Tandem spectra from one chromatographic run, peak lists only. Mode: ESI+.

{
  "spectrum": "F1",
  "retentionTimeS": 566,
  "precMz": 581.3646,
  "peak_list": [[163.0744,16],[199.0881,10],[215.0862,9],[226.9018,14],[229.0835,13],[233.1832,13],[265.0338,11],[271.1706,16],[271.9800,13],[280.0008,11],[307.1124,15],[315.1335,10],[332.9225,13],[339.2893,10],[346.2495,13],[414.8350,13],[424.9691,10],[431.8731,13],[473.8757,10],[513.3083,13],[516.8539,15],[519.2684,11],[543.1002,12],[544.7294,13],[547.3197,13],[559.1298,12],[573.5847,14],[581.3665,100]]
}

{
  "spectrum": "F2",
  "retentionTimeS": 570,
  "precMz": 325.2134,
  "peak_list": [[165.1625,5],[187.0301,10],[191.0085,4],[206.9597,6],[218.8885,6],[232.9765,9],[243.9785,5],[246.9939,6],[255.1294,13],[265.2509,8],[275.1069,8],[278.2186,9],[285.1763,10],[285.2777,9],[286.2763,5],[287.1896,11],[287.2333,8],[289.1795,9],[299.1739,8],[301.9064,8],[307.1053,11],[323.1917,16],[323.2544,9],[325.2124,100]]
}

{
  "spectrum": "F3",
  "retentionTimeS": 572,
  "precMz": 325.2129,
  "peak_list": [[114.9153,5],[138.1346,6],[174.0363,8],[177.1667,5],[186.9839,6],[191.1901,5],[192.9554,5],[194.9121,6],[194.9427,7],[214.9111,7],[215.9891,6],[226.9108,8],[262.9288,5],[274.0978,6],[277.0878,5],[280.9240,5],[283.1969,6],[285.2759,9],[296.2654,5],[303.2601,8],[305.2110,7],[305.2458,6],[307.0810,7],[315.8440,6],[318.9358,5],[323.0255,5],[323.1977,27],[325.2145,100]]
}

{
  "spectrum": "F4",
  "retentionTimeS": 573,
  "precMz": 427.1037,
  "peak_list": [[93.0709,14],[105.0311,14],[143.0001,14],[154.9414,10],[160.9930,17],[163.0777,21],[178.9992,12],[179.9857,13],[197.0043,13],[211.1436,16],[215.0161,12],[288.8784,10],[303.2219,10],[332.2146,10],[345.1762,10],[365.1465,10],[366.1434,11],[381.1083,17],[381.1848,11],[381.8224,13],[384.3894,20],[385.1707,13],[399.0495,16],[417.1284,12],[419.1182,11],[424.8171,11],[425.3136,18],[427.1091,100]]
}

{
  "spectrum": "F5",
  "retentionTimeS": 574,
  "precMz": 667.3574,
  "peak_list": [[226.9167,7],[235.1444,5],[324.8271,5],[325.2135,40],[326.2203,5],[326.9252,5],[327.1519,5],[327.2230,5],[328.2289,6],[341.2385,7],[348.2780,5],[365.1359,100],[365.1915,6],[365.2947,6],[366.1376,15],[369.2384,5],[376.0461,6],[427.0886,5],[437.3911,5],[466.9476,6],[511.8527,5],[551.5225,5],[586.4970,7],[611.7684,5],[619.0804,5],[625.9626,6],[639.6047,7],[665.4189,6]]
}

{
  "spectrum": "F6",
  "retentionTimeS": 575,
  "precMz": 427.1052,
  "peak_list": [[105.0324,24],[106.0371,8],[109.9646,9],[160.9892,16],[163.0108,9],[163.0831,15],[178.9990,16],[179.9990,10],[189.0167,8],[197.0080,20],[214.9810,9],[215.0230,13],[221.9821,9],[230.9486,8],[232.9461,8],[247.9455,9],[285.1056,8],[287.1187,10],[290.9895,10],[305.0231,10],[326.2561,8],[341.2347,8],[366.1357,15],[369.1350,9],[386.1354,8],[399.1137,11],[405.2154,8],[427.1047,100]]
}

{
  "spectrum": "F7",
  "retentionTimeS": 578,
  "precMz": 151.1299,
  "peak_list": [[120.0798,6],[134.0960,26],[135.1039,100],[136.1072,12],[151.1306,14]]
}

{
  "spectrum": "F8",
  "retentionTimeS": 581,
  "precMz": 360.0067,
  "peak_list": [[98.9776,11],[105.0332,63],[106.0382,16],[119.0828,12],[150.1313,14],[160.9879,12],[163.0735,100],[179.0009,24],[183.9996,11],[203.9133,12],[215.0191,13],[268.9687,14],[277.0679,10],[293.0677,16],[295.1941,15],[296.0907,14],[297.0949,14],[298.2383,14],[301.0322,15],[301.1048,32],[303.8912,14],[307.9395,12],[310.1611,11],[319.1633,12],[321.1996,12],[340.1586,14],[351.2370,13],[358.3332,14]]
}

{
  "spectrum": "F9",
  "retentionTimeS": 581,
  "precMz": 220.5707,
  "peak_list": [[105.0334,100],[106.9799,10],[116.9963,9],[135.0042,8],[141.0669,9],[147.9786,13],[160.9923,20],[163.0759,16],[164.0811,13],[166.9964,8],[167.0479,13],[168.9671,10],[170.0165,9],[173.0453,10],[179.0009,26],[182.9564,9],[182.9941,10],[184.0051,9],[189.1236,11],[191.0499,10],[194.9760,11],[197.0137,57],[200.0588,12],[201.1279,9],[202.0165,21],[209.0621,21],[209.9684,10],[215.0170,24]]
}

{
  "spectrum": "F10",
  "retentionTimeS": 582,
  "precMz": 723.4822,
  "peak_list": [[135.1129,11],[163.0758,11],[184.0726,11],[209.0984,14],[228.1326,10],[243.9321,9],[313.2181,11],[315.0099,11],[365.1328,18],[367.1269,8],[381.1104,100],[381.2045,10],[382.1101,27],[384.1361,12],[395.2265,9],[427.1094,9],[446.8445,12],[502.4814,11],[621.0929,10],[631.0273,9],[636.4532,10],[651.0309,9],[651.9910,11],[662.0764,11],[675.9647,9],[702.2316,10],[707.5259,11],[723.4892,53]]
}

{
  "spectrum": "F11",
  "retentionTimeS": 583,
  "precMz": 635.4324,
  "peak_list": [[188.9293,10],[223.1193,13],[291.1526,11],[326.2060,8],[331.9100,8],[365.1333,27],[366.1388,20],[368.8218,12],[371.1608,8],[381.0990,8],[402.9513,8],[429.9021,10],[430.9182,8],[434.9971,8],[459.0724,10],[469.0186,7],[485.0358,7],[491.8975,8],[495.3652,10],[511.2586,8],[513.0512,8],[518.8829,8],[520.3800,8],[584.2870,8],[592.1353,8],[594.2535,7],[595.9771,9],[635.4358,100]]
}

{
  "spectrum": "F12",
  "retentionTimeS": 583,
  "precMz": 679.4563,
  "peak_list": [[165.1242,11],[182.1201,9],[184.0050,10],[241.9281,10],[244.1029,9],[274.9257,9],[325.2757,10],[335.1412,10],[335.1922,10],[341.2043,24],[341.2365,14],[365.1345,100],[366.1376,16],[371.1761,9],[423.9440,10],[460.8651,9],[499.8525,13],[507.7681,17],[526.6960,9],[567.0969,10],[587.9536,9],[614.7355,11],[624.2760,10],[634.5314,9],[637.3520,10],[661.0114,10],[671.3774,10],[679.4580,44]]
}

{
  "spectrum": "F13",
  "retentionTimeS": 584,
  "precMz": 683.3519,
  "peak_list": [[341.2080,100],[342.2116,23],[343.2218,6],[365.1353,76],[366.1382,14],[371.1609,4],[624.2215,4]]
}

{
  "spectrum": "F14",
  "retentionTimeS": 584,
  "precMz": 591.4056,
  "peak_list": [[86.0932,11],[135.0019,15],[179.9805,11],[215.8692,16],[239.9788,16],[249.1757,17],[256.1191,17],[301.8616,10],[304.0162,15],[321.1754,10],[325.2112,13],[331.8993,17],[340.9005,11],[358.9023,12],[390.9217,10],[442.9112,13],[444.1015,10],[491.1387,13],[517.0532,9],[523.1987,9],[524.9300,8],[525.8606,8],[533.2524,8],[552.9446,12],[558.3678,12],[565.0562,12],[570.0440,10],[591.4060,100]]
}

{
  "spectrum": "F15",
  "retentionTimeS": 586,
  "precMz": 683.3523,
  "peak_list": [[163.0771,5],[338.2126,4],[341.2087,100],[342.2145,26],[343.2173,4],[365.1364,77],[365.2799,4],[366.1393,26],[367.2795,5],[622.0408,5],[626.9995,4],[659.1149,4]]
}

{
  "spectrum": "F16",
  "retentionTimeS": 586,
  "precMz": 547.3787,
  "peak_list": [[189.1648,12],[207.0229,16],[261.9327,11],[265.8771,10],[295.1978,12],[307.0219,10],[341.2180,12],[359.4343,15],[393.0654,11],[400.0206,10],[408.9020,12],[421.7916,9],[429.7501,9],[453.1986,10],[459.3713,16],[460.7971,9],[461.2031,16],[463.1627,17],[472.2095,10],[480.8375,12],[481.3613,13],[488.5182,9],[502.8742,9],[507.1229,10],[507.2977,11],[527.1989,9],[531.4160,9],[547.3796,100]]
}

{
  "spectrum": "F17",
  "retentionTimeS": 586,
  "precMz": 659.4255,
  "peak_list": [[134.9996,5],[252.8713,4],[308.8064,6],[323.1932,5],[328.9221,5],[335.8669,4],[339.1757,5],[341.2092,100],[341.2572,4],[342.2126,14],[365.1349,8],[366.1397,7],[388.1605,6],[389.8523,5],[413.3044,6],[417.7996,5],[419.1716,6],[430.8028,5],[443.8711,6],[470.6582,7],[481.3216,5],[499.7327,5],[582.4656,4],[600.9484,4],[614.8643,7],[617.0870,5],[657.2768,5],[659.4274,5]]
}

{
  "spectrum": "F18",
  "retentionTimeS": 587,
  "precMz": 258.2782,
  "peak_list": [[119.0872,11],[144.9606,9],[158.9256,7],[184.9349,12],[204.9862,8],[211.0020,9],[215.8897,8],[220.2126,9],[228.0094,10],[235.0225,9],[240.1947,9],[242.1759,14],[254.0277,6],[256.2993,22],[258.2800,100]]
}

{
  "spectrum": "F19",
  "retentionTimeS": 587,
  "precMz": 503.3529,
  "peak_list": [[121.0959,9],[173.0767,7],[184.0753,7],[232.1542,10],[263.0483,11],[289.0443,11],[297.8468,8],[316.9380,9],[332.3781,9],[364.0256,7],[366.8638,7],[369.8699,7],[386.9810,8],[406.2621,8],[413.9114,9],[415.8734,7],[420.1867,7],[435.4955,12],[435.8819,7],[437.9327,7],[444.1729,8],[452.0468,7],[463.0897,8],[466.1827,7],[472.7674,9],[483.1662,8],[485.0579,7],[503.3535,100]]
}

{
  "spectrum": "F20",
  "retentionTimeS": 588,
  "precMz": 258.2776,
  "peak_list": [[95.0844,9],[119.0828,6],[136.9280,8],[149.0457,13],[169.0732,14],[189.1291,8],[200.0300,12],[213.1003,14],[214.9316,8],[217.0492,5],[223.9466,9],[232.9220,9],[233.2106,10],[233.9041,9],[250.9507,15],[256.2661,10],[256.2997,19],[258.2781,100]]
}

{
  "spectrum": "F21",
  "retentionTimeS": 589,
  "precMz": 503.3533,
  "peak_list": [[193.9270,12],[199.9624,9],[205.0374,9],[262.8966,10],[269.9914,11],[286.1014,12],[286.9031,7],[302.8791,6],[309.2821,13],[325.2076,11],[327.0981,12],[337.1993,7],[347.1092,13],[351.0358,6],[365.0249,8],[365.2036,7],[385.8504,9],[423.9196,8],[427.8624,11],[432.2869,11],[436.1644,9],[436.4679,9],[457.1089,8],[457.6707,10],[480.4446,15],[496.4058,7],[497.1022,8],[503.3538,100]]
}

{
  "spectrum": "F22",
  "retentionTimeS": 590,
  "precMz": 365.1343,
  "peak_list": [[129.8808,7],[136.9280,5],[141.1213,5],[167.0170,5],[188.9157,6],[192.9609,5],[197.0854,5],[219.9823,6],[225.1783,6],[247.1347,6],[252.0996,6],[257.0596,5],[257.1809,5],[281.9557,7],[284.0550,5],[308.1910,5],[313.1758,5],[313.9441,8],[323.2010,6],[325.1932,5],[325.2181,9],[326.2218,8],[327.2332,26],[332.8898,5],[343.2176,5],[344.8769,5],[350.0669,5],[365.1349,100]]
}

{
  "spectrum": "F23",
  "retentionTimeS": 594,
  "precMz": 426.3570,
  "peak_list": [[107.0829,11],[125.0969,13],[159.1114,11],[162.1128,12],[178.9967,14],[204.9720,12],[221.0494,10],[270.1289,11],[272.9296,12],[309.2823,14],[313.2042,9],[321.9215,12],[323.3120,11],[325.2007,11],[337.1945,13],[338.2456,10],[338.8974,18],[341.2353,10],[343.9280,9],[357.4149,13],[367.2186,10],[369.0783,10],[372.3546,14],[384.1615,19],[387.1888,10],[401.1757,12],[414.3126,13],[426.3544,100]]
}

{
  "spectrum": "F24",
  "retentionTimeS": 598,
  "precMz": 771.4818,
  "peak_list": [[184.0725,8],[186.0761,11],[307.8732,11],[337.0934,10],[338.9008,10],[398.9543,9],[416.8318,12],[448.7944,8],[453.2281,9],[465.2979,10],[499.9772,9],[512.9477,9],[577.8491,11],[577.9686,10],[635.7655,11],[643.9966,14],[653.8726,10],[667.6852,13],[686.4154,10],[686.8691,9],[701.2825,11],[703.2444,10],[705.8911,9],[716.5432,10],[726.4650,9],[749.4366,8],[754.0523,10],[771.4887,100]]
}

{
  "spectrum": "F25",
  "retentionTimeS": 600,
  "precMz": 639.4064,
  "peak_list": [[101.9498,10],[135.0045,12],[140.0759,10],[207.1718,10],[301.2050,11],[325.2148,12],[326.2133,9],[327.2241,15],[328.2330,11],[336.1660,12],[337.1007,10],[341.1689,14],[341.1996,21],[341.2388,9],[360.2233,11],[364.2573,12],[411.0296,10],[444.1691,12],[464.2940,12],[482.9913,12],[493.1654,9],[527.9942,12],[543.9495,13],[555.9158,13],[581.9852,10],[592.6588,12],[604.9507,11],[639.4017,100]]
}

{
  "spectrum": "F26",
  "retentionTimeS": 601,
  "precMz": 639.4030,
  "peak_list": [[132.9884,8],[142.0544,8],[262.9224,10],[299.2601,8],[320.9792,9],[325.2040,18],[326.1306,10],[326.2205,10],[327.2287,17],[328.2306,12],[332.2148,10],[337.1093,10],[338.1067,9],[340.1697,8],[340.2028,8],[341.2051,9],[342.2100,8],[423.1495,8],[429.8613,8],[470.7832,8],[495.4308,8],[538.9341,8],[553.2842,8],[554.2886,8],[593.1432,10],[596.0356,9],[599.0178,10],[639.4059,100]]
}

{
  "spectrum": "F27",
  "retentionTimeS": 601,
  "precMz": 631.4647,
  "peak_list": [[327.2290,100],[328.2311,27],[631.4687,15]]
}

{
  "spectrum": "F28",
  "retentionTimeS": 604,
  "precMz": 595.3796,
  "peak_list": [[109.1024,4],[186.0843,5],[190.9124,5],[291.2276,5],[293.2110,5],[313.2217,9],[327.2312,52],[328.2382,8],[330.2590,5],[331.2580,6],[337.1228,5],[342.1991,5],[346.2423,5],[375.1902,6],[418.9639,9],[424.9612,4],[450.9137,7],[463.8440,5],[477.9007,4],[502.9456,5],[503.5126,7],[509.2763,12],[520.9662,6],[526.9614,7],[547.0081,4],[555.1514,5],[555.9019,4],[595.3817,100]]
}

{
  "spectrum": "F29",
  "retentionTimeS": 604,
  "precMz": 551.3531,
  "peak_list": [[134.9996,14],[141.0906,13],[170.0918,11],[183.0992,12],[236.9763,18],[242.9168,15],[246.1784,10],[247.9459,14],[255.1233,12],[264.1050,15],[281.9058,11],[291.1902,14],[294.8217,10],[298.9229,13],[325.8397,14],[327.2236,17],[331.1747,14],[386.9107,13],[392.2412,11],[416.0847,10],[422.8018,12],[468.9155,11],[479.2456,12],[485.3430,18],[489.8475,11],[506.8138,12],[525.8974,10],[551.3541,100]]
}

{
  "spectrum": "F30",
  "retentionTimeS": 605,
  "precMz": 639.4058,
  "peak_list": [[186.0834,4],[199.1032,4],[200.1060,4],[214.1242,4],[216.0974,3],[232.0966,4],[268.9623,3],[298.9400,3],[307.9675,4],[323.2045,4],[325.2256,4],[326.2185,4],[327.2301,6],[337.1012,6],[338.1045,4],[339.1904,3],[361.2362,4],[387.9957,4],[390.9020,3],[399.0935,3],[401.7977,3],[419.2285,3],[433.1024,3],[547.1708,4],[554.2839,3],[567.3199,3],[622.8896,3],[639.4074,100]]
}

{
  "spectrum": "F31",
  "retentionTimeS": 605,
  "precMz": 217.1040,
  "peak_list": [[101.0015,12],[116.9747,7],[129.9511,10],[135.1083,11],[155.9713,9],[163.0110,7],[173.8552,6],[186.1060,12],[192.1463,12],[201.0502,7],[217.1034,100]]
}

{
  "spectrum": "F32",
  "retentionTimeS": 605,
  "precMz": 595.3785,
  "peak_list": [[165.0245,5],[222.9946,5],[226.9468,5],[257.8708,6],[259.1177,4],[314.7663,6],[323.2009,5],[325.2220,6],[327.2306,20],[328.2366,5],[330.3348,5],[362.8835,7],[368.8831,5],[372.8652,5],[406.2140,4],[431.8153,4],[461.1174,5],[465.0490,5],[492.3480,5],[492.9841,5],[510.3727,7],[510.9034,4],[511.9611,4],[517.4651,8],[529.9990,5],[555.9063,5],[571.1375,5],[595.3802,100]]
}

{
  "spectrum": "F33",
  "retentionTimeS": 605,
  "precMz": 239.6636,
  "peak_list": [[121.0455,28],[123.0573,22],[143.0833,19],[150.0807,19],[151.0888,38],[165.1008,21],[174.0830,25],[175.0275,22],[183.0856,19],[184.9403,19],[195.1039,21],[196.1059,23],[196.2035,21],[196.8536,19],[198.9394,22],[199.1219,27],[199.1724,21],[203.1070,21],[204.1222,20],[212.9899,20],[218.1340,42],[222.1840,19],[223.0897,20],[225.1443,100],[225.2411,22],[226.1440,48],[227.1177,28],[230.0907,23]]
}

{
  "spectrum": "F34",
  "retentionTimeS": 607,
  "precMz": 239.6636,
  "peak_list": [[105.0716,22],[117.0522,18],[118.0686,17],[132.0810,17],[135.0550,19],[141.0645,19],[154.1074,20],[157.0858,19],[161.0678,19],[169.0835,20],[170.1151,16],[174.0862,26],[182.9779,18],[187.0846,36],[188.0932,33],[189.0990,19],[196.1017,21],[199.9821,17],[203.1155,25],[204.1185,32],[209.1156,17],[217.0844,19],[218.1357,38],[220.9870,23],[225.1450,100],[226.1483,19],[231.0954,17]]
}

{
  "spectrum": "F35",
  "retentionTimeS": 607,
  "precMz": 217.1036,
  "peak_list": [[97.9901,6],[154.0880,9],[157.0893,14],[173.0164,14],[178.9087,12],[186.1086,14],[193.1268,12],[215.1182,7],[217.1028,100]]
}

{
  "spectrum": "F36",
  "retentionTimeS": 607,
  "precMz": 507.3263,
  "peak_list": [[111.0421,11],[171.0723,7],[214.1095,10],[234.7296,8],[243.1835,7],[243.9506,8],[288.9259,10],[295.9777,7],[312.1974,7],[327.2252,18],[332.8426,12],[335.9506,9],[338.9448,10],[343.2010,8],[365.1313,7],[382.4489,11],[402.8994,10],[413.0129,8],[413.8789,10],[421.2149,8],[421.9876,7],[422.2166,7],[424.8911,11],[435.2296,8],[451.3107,9],[467.9977,8],[504.3075,8],[507.3280,100]]
}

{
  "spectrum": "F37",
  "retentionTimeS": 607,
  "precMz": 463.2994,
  "peak_list": [[93.0691,12],[169.0990,13],[184.1022,11],[187.1499,11],[188.9184,14],[215.0921,10],[224.9394,13],[235.1781,13],[236.9087,14],[297.2288,11],[315.1512,10],[324.3288,11],[326.8893,10],[337.9232,11],[338.9777,14],[362.9934,10],[366.3569,11],[378.3422,14],[395.9508,13],[404.8552,13],[412.9240,10],[417.9336,16],[423.1085,12],[433.2017,13],[435.7945,15],[440.1511,13],[441.2539,13],[463.3046,100]]
}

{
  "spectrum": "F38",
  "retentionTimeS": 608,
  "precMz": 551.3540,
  "peak_list": [[117.9540,4],[123.1147,4],[139.0742,4],[149.9534,6],[183.0937,5],[186.0896,4],[215.0892,4],[255.1550,4],[259.1090,4],[260.1255,4],[272.1638,4],[287.1496,4],[303.1423,5],[304.8426,4],[321.9712,4],[344.0606,4],[345.9274,4],[379.1478,5],[425.2116,5],[451.2262,4],[465.2444,5],[466.8919,4],[477.9004,4],[479.7556,4],[490.0851,4],[497.7679,4],[548.3625,4],[551.3535,100]]
}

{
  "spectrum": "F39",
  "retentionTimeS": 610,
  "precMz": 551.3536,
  "peak_list": [[123.1125,6],[127.0387,4],[140.0735,7],[171.0613,6],[183.0991,5],[215.0921,5],[227.1297,6],[243.9383,7],[251.1683,6],[259.1251,8],[287.1405,6],[301.3571,8],[304.0995,8],[307.2660,4],[320.8260,8],[323.0578,4],[323.2582,9],[330.8813,5],[401.9614,9],[414.8919,7],[417.9500,7],[461.2403,4],[463.2525,4],[464.9289,4],[465.2388,5],[480.2746,5],[480.9160,7],[551.3524,100]]
}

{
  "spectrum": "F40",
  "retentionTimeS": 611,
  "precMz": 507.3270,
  "peak_list": [[127.0455,3],[155.0644,5],[163.0771,4],[171.0640,4],[237.9055,4],[243.1240,4],[288.8855,4],[294.8559,3],[305.8478,5],[329.1243,5],[361.9554,4],[370.9081,3],[374.6931,6],[395.3295,3],[398.9148,3],[408.1217,4],[417.0027,5],[421.2094,6],[424.9160,4],[446.7479,5],[446.9499,4],[463.2055,4],[476.6873,7],[489.2971,5],[504.3123,3],[504.9695,3],[505.3900,4],[507.3278,100]]
}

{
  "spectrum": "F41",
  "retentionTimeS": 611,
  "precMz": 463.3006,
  "peak_list": [[127.0365,6],[156.0797,7],[162.0519,6],[184.0699,4],[186.0816,5],[215.0980,7],[241.9840,9],[261.8651,6],[289.1460,5],[293.9544,6],[318.8720,6],[328.2295,5],[337.1542,5],[337.1754,5],[348.9435,7],[359.8306,6],[377.1883,6],[381.1814,5],[383.2046,5],[391.8747,6],[397.2986,5],[419.1920,4],[421.1910,5],[430.1463,7],[433.1606,5],[435.2466,5],[438.1944,5],[463.3020,100]]
}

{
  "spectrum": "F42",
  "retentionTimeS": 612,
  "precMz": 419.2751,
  "peak_list": [[143.8795,5],[163.9270,6],[171.0639,6],[180.9590,12],[187.0737,6],[199.0039,5],[220.9013,5],[240.1453,6],[293.1322,5],[294.1385,12],[302.9316,10],[325.2076,5],[339.1794,4],[343.2121,6],[350.8778,8],[357.9980,4],[361.2211,5],[377.2243,4],[394.9417,6],[395.9350,5],[398.7517,7],[413.9195,7],[414.4591,2],[416.4743,6],[419.2764,100]]
}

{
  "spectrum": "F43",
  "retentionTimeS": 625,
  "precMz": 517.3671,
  "peak_list": [[192.9609,8],[213.1089,15],[226.9557,10],[235.1689,10],[262.9224,11],[273.0707,12],[327.2277,8],[328.2257,8],[332.3925,14],[337.1737,8],[338.8752,8],[349.2184,10],[350.0594,8],[352.1889,9],[353.8528,7],[366.0751,11],[387.8545,9],[397.1675,9],[401.8934,12],[422.2370,9],[424.1982,7],[446.0412,16],[450.2037,14],[451.9197,13],[482.9474,16],[500.1240,14],[515.3439,10],[517.3679,100]]
}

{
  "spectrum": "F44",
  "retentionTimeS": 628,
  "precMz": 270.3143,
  "peak_list": [[128.9525,9],[135.0042,8],[135.0273,9],[155.0877,12],[156.0867,11],[159.1163,6],[161.9581,10],[170.9546,9],[171.1134,6],[172.1145,10],[189.0306,7],[198.1363,12],[199.1106,8],[201.1744,14],[206.9369,7],[211.1466,10],[247.9332,5],[250.2261,8],[253.1530,7],[257.0054,12],[267.2059,9],[268.2186,9],[270.3150,100]]
}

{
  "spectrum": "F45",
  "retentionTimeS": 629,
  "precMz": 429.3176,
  "peak_list": [[149.0287,12],[149.0603,11],[150.9494,11],[170.9442,11],[184.9458,13],[205.0859,13],[215.1797,10],[227.1902,8],[241.0437,10],[242.1202,15],[266.9848,8],[267.2027,10],[283.2137,12],[284.8640,10],[311.2976,10],[313.1724,14],[322.0963,9],[347.1575,8],[368.8564,8],[383.1745,12],[384.7137,13],[390.2138,10],[393.9852,13],[406.0496,14],[407.2087,30],[410.0094,10],[427.1464,12],[429.3187,100]]
}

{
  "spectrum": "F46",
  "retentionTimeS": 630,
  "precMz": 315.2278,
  "peak_list": [[119.0937,8],[151.8555,4],[157.9333,9],[170.9286,4],[207.9718,9],[230.8823,9],[235.8806,7],[239.1533,9],[254.9738,6],[255.1391,6],[268.3001,10],[273.9101,7],[285.8990,7],[289.2034,6],[312.0182,9],[313.1532,9],[313.2114,9],[315.2264,100]]
}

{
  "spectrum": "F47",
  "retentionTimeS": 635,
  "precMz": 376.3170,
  "peak_list": [[119.9576,14],[143.0905,11],[184.9945,15],[206.8969,6],[207.0344,5],[256.8875,9],[263.9142,16],[267.0954,7],[288.9058,7],[289.1595,15],[292.8897,11],[295.0849,13],[306.9382,12],[333.1224,7],[335.9799,11],[337.9088,7],[342.0150,13],[354.0852,15],[356.8431,7],[360.9112,12],[374.2771,8],[376.3164,100]]
}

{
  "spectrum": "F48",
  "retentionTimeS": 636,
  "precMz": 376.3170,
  "peak_list": [[162.9119,6],[188.8884,9],[248.0618,10],[259.9876,6],[271.1635,8],[303.1875,8],[309.1982,8],[312.1729,8],[315.2290,7],[316.2483,11],[321.8963,9],[325.1568,4],[329.1892,7],[332.1568,6],[334.1693,9],[335.1523,11],[336.8889,6],[336.9948,6],[355.2133,6],[356.1441,5],[359.2607,6],[364.1358,5],[374.1731,4],[374.6699,10],[376.3194,100]]
}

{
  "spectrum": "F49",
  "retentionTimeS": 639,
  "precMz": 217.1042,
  "peak_list": [[108.9008,5],[128.9822,11],[130.9058,11],[132.9655,13],[173.9838,13],[174.9933,10],[175.1197,9],[176.9655,7],[191.0196,12],[215.0571,9],[215.0892,11],[217.1042,100]]
}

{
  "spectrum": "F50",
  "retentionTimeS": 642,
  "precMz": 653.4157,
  "peak_list": [[160.1195,8],[177.0476,10],[191.9008,9],[207.0944,9],[231.1969,10],[267.8374,9],[279.1190,10],[321.1789,9],[326.2061,10],[327.2285,100],[328.2278,22],[328.9364,9],[329.2348,14],[337.1153,11],[348.2828,14],[349.1778,21],[349.2333,10],[355.1082,9],[367.1878,8],[380.2958,11],[405.8049,8],[438.9870,8],[445.8858,8],[568.4154,12],[580.2388,10],[602.7058,9],[607.1848,11],[634.3762,8]]
}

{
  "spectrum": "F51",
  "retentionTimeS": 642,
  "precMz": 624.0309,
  "peak_list": [[393.9701,7],[455.9854,4],[475.9944,5],[477.9873,6],[540.0073,14],[622.0288,100]]
}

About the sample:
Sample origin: Veillonella oral taxon 158
MS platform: maXis
Material: biofilm extract
Title: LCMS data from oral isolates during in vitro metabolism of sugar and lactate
